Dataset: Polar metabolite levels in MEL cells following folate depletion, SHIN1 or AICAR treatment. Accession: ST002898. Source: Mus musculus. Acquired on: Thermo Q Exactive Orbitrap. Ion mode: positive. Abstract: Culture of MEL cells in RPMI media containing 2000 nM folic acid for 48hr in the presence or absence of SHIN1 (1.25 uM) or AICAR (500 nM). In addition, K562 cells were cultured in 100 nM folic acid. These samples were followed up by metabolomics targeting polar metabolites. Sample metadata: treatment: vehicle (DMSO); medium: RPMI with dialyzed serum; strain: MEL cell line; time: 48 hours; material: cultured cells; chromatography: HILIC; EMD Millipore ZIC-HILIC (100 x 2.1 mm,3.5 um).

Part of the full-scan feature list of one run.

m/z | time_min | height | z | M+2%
224.113 | 6.67 | 1.4e6 | 1 | -
185.056 | 6.67 | 1.0e6 | 1 | -
158.154 | 6.67 | 7.8e5 | - | -
305.135 | 6.67 | 6.8e5 | 1 | -
166.108 | 6.67 | 3.8e5 | - | -
206.103 | 6.67 | 3.3e5 | - | -
214.091 | 6.69 | 8.9e5 | - | -
246.095 | 6.72 | 4.3e5 | - | -
286.140 | 6.72 | 3.6e5 | - | -
209.004 | 6.72 | 2.2e5 | - | -
177.087 | 6.74 | 1.1e6 | - | -
161.092 | 6.74 | 9.5e5 | - | -
152.048 | 6.74 | 9.4e5 | - | -
247.129 | 6.79 | 6.5e5 | 1 | -
232.108 | 6.79 | 6.3e5 | - | -
221.077 | 6.79 | 2.5e5 | - | -
152.057 | 6.81 | 4.7e5 | - | -
213.099 | 6.84 | 1.4e6 | - | -
318.130 | 6.84 | 7.2e5 | 1 | -
200.053 | 6.84 | 3.2e5 | - | -
337.077 | 6.84 | 2.8e5 | 1 | -
324.140 | 6.84 | 2.9e5 | 1 | -
180.051 | 6.86 | 4.5e5 | - | -
205.082 | 6.89 | 1.0e6 | - | -
184.072 | 6.89 | 3.3e5 | - | -
131.045 | 6.89 | 2.9e5 | - | -
201.051 | 6.91 | 8.9e5 | - | -
164.056 | 6.91 | 7.0e5 | - | -
186.037 | 6.91 | 6.5e5 | - | -
153.027 | 6.91 | 3.8e5 | - | -
227.064 | 6.91 | 3.5e5 | - | -
202.083 | 6.94 | 7.0e5 | - | -
199.083 | 6.94 | 6.3e5 | - | -
214.119 | 6.94 | 2.7e5 | - | -
214.033 | 6.99 | 4.5e5 | - | -
198.124 | 6.99 | 4.2e5 | - | -
224.064 | 6.99 | 3.9e5 | - | -
230.187 | 6.99 | 3.8e5 | - | -
158.166 | 6.99 | 3.4e5 | - | -
329.096 | 7.01 | 1.8e6 | 1 | 3
292.114 | 7.01 | 1.3e6 | 1 | 5
191.103 | 7.01 | 8.3e5 | - | -
125.035 | 7.01 | 8.0e5 | - | -
367.087 | 7.01 | 6.6e5 | 1 | 2
190.083 | 7.01 | 5.5e5 | - | -
276.119 | 7.01 | 3.0e5 | 1 | -
112.100 | 7.01 | 2.3e5 | - | -
262.092 | 7.01 | 5.3e5 | - | -
240.109 | 7.03 | 1.6e6 | 1 | -
211.012 | 7.03 | 7.4e5 | - | -
203.122 | 7.03 | 6.1e5 | - | -
393.288 | 7.03 | 4.7e5 | - | -
260.124 | 7.05 | 4.8e5 | - | -
118.050 | 7.07 | 1.5e6 | - | -
136.061 | 7.07 | 1.4e6 | - | -
283.213 | 7.07 | 3.7e5 | 1 | -
345.070 | 7.07 | 3.0e5 | - | -
234.077 | 7.11 | 1.0e6 | - | -
158.043 | 7.11 | 6.7e5 | - | -
240.034 | 7.11 | 5.9e5 | - | -
128.954 | 7.11 | 2.5e5 | - | -
296.149 | 7.11 | 2.3e5 | - | -
286.661 | 7.11 | 2.3e5 | 2 | -
144.066 | 7.15 | 1.4e6 | 1 | -
231.145 | 7.15 | 8.2e5 | - | -
129.139 | 7.15 | 5.6e5 | - | -
124.087 | 7.15 | 5.3e5 | - | -
178.144 | 7.15 | 4.7e5 | - | -
168.077 | 7.15 | 4.0e5 | - | -
271.128 | 7.15 | 3.7e5 | - | -
215.223 | 7.15 | 2.2e5 | - | -
168.069 | 7.19 | 1.4e6 | - | -
219.098 | 7.19 | 9.9e5 | - | -
181.029 | 7.19 | 9.5e5 | - | -
140.002 | 7.19 | 8.2e5 | - | -
142.035 | 7.19 | 4.3e5 | - | -
232.043 | 7.19 | 2.7e5 | - | -
239.106 | 7.23 | 1.6e6 | - | -
291.071 | 7.23 | 5.9e5 | 1 | -
124.025 | 7.23 | 5.3e5 | - | -
275.124 | 7.23 | 4.4e5 | - | -
183.029 | 7.23 | 3.9e5 | - | -
361.125 | 7.23 | 3.3e5 | - | -
261.088 | 7.23 | 2.8e5 | - | -
430.082 | 7.23 | 2.3e5 | - | -
331.064 | 7.25 | 1.8e6 | 1 | -
284.077 | 7.25 | 1.5e6 | - | -
354.170 | 7.25 | 2.6e5 | - | -
289.103 | 7.27 | 1.8e6 | 1 | -
214.083 | 7.27 | 1.7e6 | - | -
261.072 | 7.27 | 1.6e6 | 1 | -
127.050 | 7.27 | 1.5e6 | - | -
193.083 | 7.27 | 1.5e6 | - | -
242.114 | 7.27 | 1.5e6 | - | -
139.051 | 7.27 | 1.3e6 | - | -
310.114 | 7.27 | 1.3e6 | 1 | 15
234.061 | 7.27 | 1.2e6 | - | -
319.114 | 7.27 | 1.1e6 | 1 | -
293.075 | 7.27 | 9.9e5 | - | -
252.072 | 7.27 | 9.9e5 | - | -
333.093 | 7.27 | 9.2e5 | - | -
305.098 | 7.27 | 8.4e5 | 1 | -
123.097 | 7.27 | 7.6e5 | - | -
268.103 | 7.27 | 6.6e5 | - | -
245.077 | 7.27 | 6.5e5 | - | -
233.077 | 7.27 | 6.3e5 | - | -
243.098 | 7.27 | 6.3e5 | - | -
215.067 | 7.27 | 5.9e5 | - | -
170.093 | 7.27 | 5.9e5 | - | -
259.093 | 7.27 | 5.6e5 | - | -
188.056 | 7.27 | 5.6e5 | - | -
261.145 | 7.27 | 5.6e5 | - | -
324.093 | 7.27 | 5.2e5 | - | -
374.107 | 7.27 | 5.2e5 | - | -
335.109 | 7.27 | 5.1e5 | - | -
134.045 | 7.27 | 5.0e5 | - | -
296.098 | 7.27 | 4.9e5 | - | -
257.077 | 7.27 | 4.5e5 | - | -
109.040 | 7.27 | 4.4e5 | - | -
298.114 | 7.27 | 4.2e5 | - | -
359.059 | 7.27 | 4.2e5 | - | -
276.072 | 7.27 | 4.1e5 | - | -
428.141 | 7.27 | 4.1e5 | - | -
274.054 | 7.27 | 4.0e5 | - | -
304.150 | 7.27 | 3.9e5 | - | -
334.114 | 7.27 | 3.9e5 | - | -
301.103 | 7.27 | 3.8e5 | - | -
327.167 | 7.27 | 3.6e5 | - | -
371.193 | 7.27 | 3.3e5 | - | -
292.103 | 7.27 | 3.2e5 | - | -
308.098 | 7.27 | 3.1e5 | - | -
303.083 | 7.27 | 3.0e5 | - | -
396.114 | 7.27 | 3.0e5 | - | -
301.066 | 7.27 | 2.9e5 | - | -
316.103 | 7.27 | 2.8e5 | - | -
243.061 | 7.27 | 2.8e5 | - | -
327.143 | 7.27 | 2.6e5 | - | -
347.109 | 7.27 | 2.6e5 | - | -
331.114 | 7.27 | 2.5e5 | - | -
318.082 | 7.27 | 2.5e5 | - | -
432.175 | 7.27 | 2.5e5 | - | -
262.056 | 7.27 | 2.5e5 | - | -
260.076 | 7.27 | 2.3e5 | - | -
88.040 | 7.27 | 2.3e5 | - | -
339.104 | 7.27 | 2.2e5 | - | -
341.182 | 7.27 | 2.2e5 | - | -
392.083 | 7.27 | 2.1e5 | - | -
352.124 | 7.28 | 1.2e6 | - | -
266.087 | 7.28 | 7.2e5 | - | -
346.077 | 7.28 | 5.4e5 | - | -
277.103 | 7.28 | 4.8e5 | - | -
411.125 | 7.28 | 3.8e5 | - | -
297.093 | 7.28 | 3.5e5 | - | -
424.109 | 7.28 | 3.1e5 | - | -
315.083 | 7.28 | 3.1e5 | - | -
320.146 | 7.28 | 3.0e5 | - | -
363.104 | 7.28 | 3.0e5 | - | -
362.072 | 7.28 | 2.8e5 | - | -
344.060 | 7.28 | 2.8e5 | - | -
338.109 | 7.28 | 2.6e5 | - | -
278.087 | 7.28 | 2.6e5 | - | -
353.119 | 7.28 | 2.5e5 | - | -
366.104 | 7.28 | 2.4e5 | - | -
375.103 | 7.28 | 2.3e5 | - | -
345.093 | 7.28 | 2.2e5 | - | -
345.045 | 7.28 | 2.2e5 | - | -
333.130 | 7.28 | 2.2e5 | - | -
244.094 | 7.30 | 1.6e6 | - | -
117.068 | 7.30 | 1.5e6 | - | -
205.082 | 7.30 | 1.3e6 | - | -
200.017 | 7.30 | 1.3e6 | - | -
187.108 | 7.30 | 1.2e6 | - | -
171.040 | 7.30 | 1.2e6 | - | -
293.098 | 7.30 | 1.0e6 | - | -
194.049 | 7.30 | 1.0e6 | - | -
158.045 | 7.30 | 1.0e6 | - | -
424.146 | 7.30 | 9.2e5 | 1 | -
294.082 | 7.30 | 8.6e5 | - | -
206.066 | 7.30 | 8.5e5 | - | -
287.088 | 7.30 | 8.3e5 | 1 | -
117.018 | 7.30 | 7.1e5 | - | -
208.082 | 7.30 | 6.9e5 | - | -
202.035 | 7.30 | 5.9e5 | - | -
185.080 | 7.30 | 5.7e5 | - | -
171.029 | 7.30 | 5.5e5 | - | -
220.045 | 7.30 | 5.2e5 | - | -
301.128 | 7.30 | 4.9e5 | - | -
367.135 | 7.30 | 4.6e5 | - | -
172.024 | 7.30 | 4.6e5 | - | -
291.083 | 7.30 | 4.6e5 | - | -
221.077 | 7.30 | 4.4e5 | - | -
286.104 | 7.30 | 4.2e5 | - | -
214.071 | 7.30 | 3.8e5 | - | -
288.072 | 7.30 | 3.6e5 | - | -
282.083 | 7.30 | 3.3e5 | - | -
346.061 | 7.30 | 3.2e5 | - | -
467.188 | 7.30 | 3.2e5 | - | -
292.067 | 7.30 | 3.2e5 | - | -
170.045 | 7.30 | 3.1e5 | - | -
216.051 | 7.30 | 3.0e5 | - | -
